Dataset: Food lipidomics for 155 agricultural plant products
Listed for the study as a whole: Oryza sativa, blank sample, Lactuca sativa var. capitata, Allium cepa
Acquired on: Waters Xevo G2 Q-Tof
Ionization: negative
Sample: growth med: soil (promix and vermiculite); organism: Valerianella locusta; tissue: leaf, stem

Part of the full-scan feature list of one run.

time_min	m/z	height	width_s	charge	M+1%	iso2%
0.27	197.081	9.7e2	8	-	-	-
0.31	505.198	4.2e4	8	1	18	-
0.31	797.254	2.0e4	8	1	38	23
0.31	457.174	1.5e4	9	1	24	-
0.31	607.242	9.6e3	10	1	40	-
0.31	473.206	6.5e3	9	-	-	-
0.31	445.212	4.4e3	10	-	-	-
0.31	471.188	4.3e3	8	-	-	-
0.31	425.183	3.6e3	8	-	-	-
0.31	711.279	2.4e3	10	-	-	-
0.31	393.179	2.2e3	9	-	-	-
0.31	191.056	2.1e3	11	-	-	-
0.31	347.172	1.7e3	7	-	-	-
0.31	698.222	1.7e3	10	-	-	-
0.31	631.235	1.6e3	10	-	-	-
0.31	455.196	1.4e3	8	-	-	-
0.31	651.222	1.0e3	6	-	-	-
0.35	337.094	3.8e3	8	-	-	-
0.35	191.059	2.6e3	10	-	-	-
0.35	515.120	1.4e3	6	-	-	-
0.35	447.226	1.2e3	6	-	-	-
0.35	100.934	1.1e3	11	-	-	-
0.35	185.118	1.0e3	10	-	-	-
0.41	182.923	9.2e2	2	-	-	-
0.41	146.940	1.6e3	2	-	-	-
0.41	190.929	1.3e3	2	-	-	-
0.42	180.924	1.3e3	2	-	-	-
0.42	134.865	1.2e3	3	-	-	-
0.43	109.041	9.5e2	1	-	-	-
0.48	353.087	2.5e3	13	-	-	-
0.48	213.150	2.6e3	7	-	-	-
0.53	351.073	1.7e3	5	1	24	-
0.56	191.056	1.1e3	8	-	-	-
0.56	100.933	1.0e3	3	-	-	-
0.57	353.090	1.8e3	5	-	-	-
0.69	353.090	1.3e3	2	-	-	-
0.72	313.109	3.3e3	9	-	-	-
0.75	309.207	1.8e3	7	-	-	-
0.83	311.091	1.2e3	4	-	-	-
0.83	100.933	1.1e3	8	-	-	-
